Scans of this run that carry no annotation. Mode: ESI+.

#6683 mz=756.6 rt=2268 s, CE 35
DOMINANT (>70%): 500.5, 478.3
MAJOR (30-70%): 573.4
MINOR (10-30%): 615.7, 614.6, 601.2, 598.0, 594.3, 496.2, 483.9, 476.4, 422.4
TRACE (<10%): 674.3, 621.2

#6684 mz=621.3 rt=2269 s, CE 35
DOMINANT (>70%): 561.2
MINOR (10-30%): 593.2, 589.3
TRACE (<10%): 562.3, 533.2

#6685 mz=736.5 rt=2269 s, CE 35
DOMINANT (>70%): 595.4

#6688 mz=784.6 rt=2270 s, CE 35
DOMINANT (>70%): 520.5, 504.3, 502.3
MAJOR (30-70%): 766.2, 742.9, 738.2, 679.2, 599.4, 519.6, 465.8, 345.2, 328.4
MINOR (10-30%): 522.1, 454.3, 452.8, 438.3
TRACE (<10%): 601.2

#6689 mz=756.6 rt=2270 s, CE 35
DOMINANT (>70%): 496.4
MAJOR (30-70%): 500.3, 478.3
MINOR (10-30%): 609.3, 584.8, 573.5, 502.5, 477.4, 455.9, 419.6
TRACE (<10%): 626.8, 601.4, 518.6, 516.0, 508.7, 505.2, 494.3, 441.6

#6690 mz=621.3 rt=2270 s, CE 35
DOMINANT (>70%): 561.3
MINOR (10-30%): 593.3
TRACE (<10%): 589.2, 562.2, 533.4

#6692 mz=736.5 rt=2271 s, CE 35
DOMINANT (>70%): 595.3

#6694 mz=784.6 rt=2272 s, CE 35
DOMINANT (>70%): 502.3
MAJOR (30-70%): 522.4, 520.2, 504.2
MINOR (10-30%): 767.7, 664.5, 601.7
TRACE (<10%): 676.1, 643.2, 595.0, 453.8, 444.8, 359.2

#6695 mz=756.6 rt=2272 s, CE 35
DOMINANT (>70%): 496.3
MAJOR (30-70%): 500.2, 478.5
MINOR (10-30%): 738.3, 721.8, 573.6, 505.2, 494.5, 476.5, 344.2
TRACE (<10%): 723.2, 609.2, 597.4, 594.1

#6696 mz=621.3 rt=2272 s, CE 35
DOMINANT (>70%): 561.3
MINOR (10-30%): 593.2
TRACE (<10%): 589.2, 562.2, 533.2, 529.2, 487.2

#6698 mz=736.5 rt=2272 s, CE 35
DOMINANT (>70%): 595.3

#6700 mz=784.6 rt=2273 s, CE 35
DOMINANT (>70%): 504.2, 502.4
MAJOR (30-70%): 522.4
MINOR (10-30%): 628.4, 601.6, 350.3
TRACE (<10%): 599.5, 453.2, 337.1, 331.2, 318.4

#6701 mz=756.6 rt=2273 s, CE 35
DOMINANT (>70%): 500.4
MAJOR (30-70%): 598.4, 478.4
MINOR (10-30%): 709.9, 608.8, 594.6, 573.7, 518.5
TRACE (<10%): 713.6, 614.3, 502.5

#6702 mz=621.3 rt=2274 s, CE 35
DOMINANT (>70%): 561.2
MINOR (10-30%): 593.3
TRACE (<10%): 589.2, 562.2, 533.2, 529.2, 487.2

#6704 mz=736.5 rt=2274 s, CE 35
DOMINANT (>70%): 595.4

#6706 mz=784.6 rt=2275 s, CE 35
DOMINANT (>70%): 520.4, 504.4
MAJOR (30-70%): 738.2, 643.4, 522.2, 502.4, 484.8
MINOR (10-30%): 599.5, 598.9, 528.1, 478.3, 445.3, 283.4
TRACE (<10%): 767.4, 686.4, 654.8, 601.4, 454.2, 453.2, 452.2, 450.4, 356.1

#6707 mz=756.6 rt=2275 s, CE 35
DOMINANT (>70%): 496.3
MAJOR (30-70%): 594.2, 586.2, 581.7, 500.4, 478.2, 422.5
MINOR (10-30%): 710.2, 614.7, 601.6, 584.4, 518.1, 478.8, 436.2
TRACE (<10%): 217.3

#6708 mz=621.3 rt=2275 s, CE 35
DOMINANT (>70%): 561.3
MINOR (10-30%): 593.2, 589.2
TRACE (<10%): 594.3, 562.3, 533.3, 529.3

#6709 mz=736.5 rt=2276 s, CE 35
DOMINANT (>70%): 595.3

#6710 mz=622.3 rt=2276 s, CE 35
DOMINANT (>70%): 562.3
MINOR (10-30%): 594.3, 590.2, 561.4
TRACE (<10%): 593.4, 563.3, 534.3, 530.0, 488.3

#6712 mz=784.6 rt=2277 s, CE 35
DOMINANT (>70%): 522.3, 504.4, 502.4
MAJOR (30-70%): 500.4
MINOR (10-30%): 647.3, 520.4, 490.4, 453.4, 448.4
TRACE (<10%): 601.5, 467.2, 331.6

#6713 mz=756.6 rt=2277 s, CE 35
DOMINANT (>70%): 496.3
MAJOR (30-70%): 500.3, 478.3
MINOR (10-30%): 738.8, 738.1, 737.5, 599.3, 597.5, 573.4, 505.1, 502.5, 476.9, 419.2, 415.0, 335.8, 322.1
TRACE (<10%): 710.3, 685.0, 615.2, 519.4, 340.2

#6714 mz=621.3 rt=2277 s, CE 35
DOMINANT (>70%): 561.2
MINOR (10-30%): 593.3
TRACE (<10%): 594.3, 589.2, 562.2, 533.2

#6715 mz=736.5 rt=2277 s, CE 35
DOMINANT (>70%): 595.4

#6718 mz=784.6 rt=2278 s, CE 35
DOMINANT (>70%): 504.3, 502.3
MINOR (10-30%): 738.8, 643.4, 601.5, 599.6, 579.5, 522.4, 520.3, 500.1, 486.7, 453.1, 396.9
TRACE (<10%): 766.1, 693.9, 686.5, 684.6, 573.2, 533.2, 521.4, 478.3, 442.9, 389.3, 380.0, 257.4

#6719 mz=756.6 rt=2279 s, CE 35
DOMINANT (>70%): 500.3
MAJOR (30-70%): 518.5, 496.2
MINOR (10-30%): 615.6, 594.3, 548.5, 529.5, 517.6, 478.3, 454.9, 433.1, 285.5
TRACE (<10%): 738.2, 600.6, 573.6, 478.9, 396.4

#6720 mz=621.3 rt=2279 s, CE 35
DOMINANT (>70%): 561.2
MINOR (10-30%): 593.3
TRACE (<10%): 589.2, 562.2, 533.2, 529.2, 487.3

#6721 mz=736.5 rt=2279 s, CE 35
DOMINANT (>70%): 595.4

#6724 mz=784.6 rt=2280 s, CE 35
DOMINANT (>70%): 520.2
MAJOR (30-70%): 504.2, 502.6, 448.7
MINOR (10-30%): 766.3, 643.4, 599.5, 524.3, 522.4, 483.3, 454.1, 271.4
TRACE (<10%): 622.3, 601.5, 346.1

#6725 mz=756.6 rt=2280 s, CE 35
DOMINANT (>70%): 599.7, 496.2, 478.5
MAJOR (30-70%): 594.6, 584.5, 572.9, 518.2, 494.6, 247.1
MINOR (10-30%): 710.0, 697.2, 615.2, 609.0, 601.4, 491.5, 477.4, 266.4

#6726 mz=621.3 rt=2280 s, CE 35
DOMINANT (>70%): 561.2
MINOR (10-30%): 593.3
TRACE (<10%): 594.3, 589.3, 562.2, 533.2, 529.2

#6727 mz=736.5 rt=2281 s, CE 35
DOMINANT (>70%): 595.4

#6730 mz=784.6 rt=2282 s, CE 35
DOMINANT (>70%): 504.4, 502.3
MAJOR (30-70%): 599.4, 522.3
MINOR (10-30%): 670.3, 643.4, 642.7, 601.5, 573.4, 519.1, 455.1, 445.5
TRACE (<10%): 766.2, 622.2, 615.9

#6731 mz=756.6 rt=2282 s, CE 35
DOMINANT (>70%): 496.1, 478.4
MAJOR (30-70%): 500.4
MINOR (10-30%): 644.4, 599.2, 573.2, 501.5, 496.8, 477.3, 318.0
TRACE (<10%): 738.8, 693.8, 617.5, 614.3, 609.0, 518.3, 504.8, 492.5, 476.4, 346.2

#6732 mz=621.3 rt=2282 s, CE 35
DOMINANT (>70%): 561.2
MINOR (10-30%): 593.2
TRACE (<10%): 589.2, 562.3, 533.3, 529.3

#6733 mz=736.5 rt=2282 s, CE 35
DOMINANT (>70%): 595.4

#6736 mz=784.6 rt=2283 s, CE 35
DOMINANT (>70%): 502.5
MAJOR (30-70%): 520.2, 454.3
MINOR (10-30%): 623.1, 601.3, 522.4, 504.2
TRACE (<10%): 766.3, 471.1, 453.4

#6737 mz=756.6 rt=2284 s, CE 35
DOMINANT (>70%): 500.4, 496.2
MAJOR (30-70%): 573.3, 478.3
MINOR (10-30%): 710.8, 599.5, 518.2, 333.4
TRACE (<10%): 709.9, 688.0, 498.4, 440.2, 419.2, 313.8

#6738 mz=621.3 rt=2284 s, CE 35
DOMINANT (>70%): 561.2
MINOR (10-30%): 593.2
TRACE (<10%): 589.2, 562.4, 533.3

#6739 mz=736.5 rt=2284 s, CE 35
DOMINANT (>70%): 595.4

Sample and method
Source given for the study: Spinacia oleracea
Mass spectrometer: LTQ-FT (Thermo Fisher Scientific)
This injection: cultivar: Wasesaradaakari; organism: Spinacia oleracea; tissue: leaf
Title: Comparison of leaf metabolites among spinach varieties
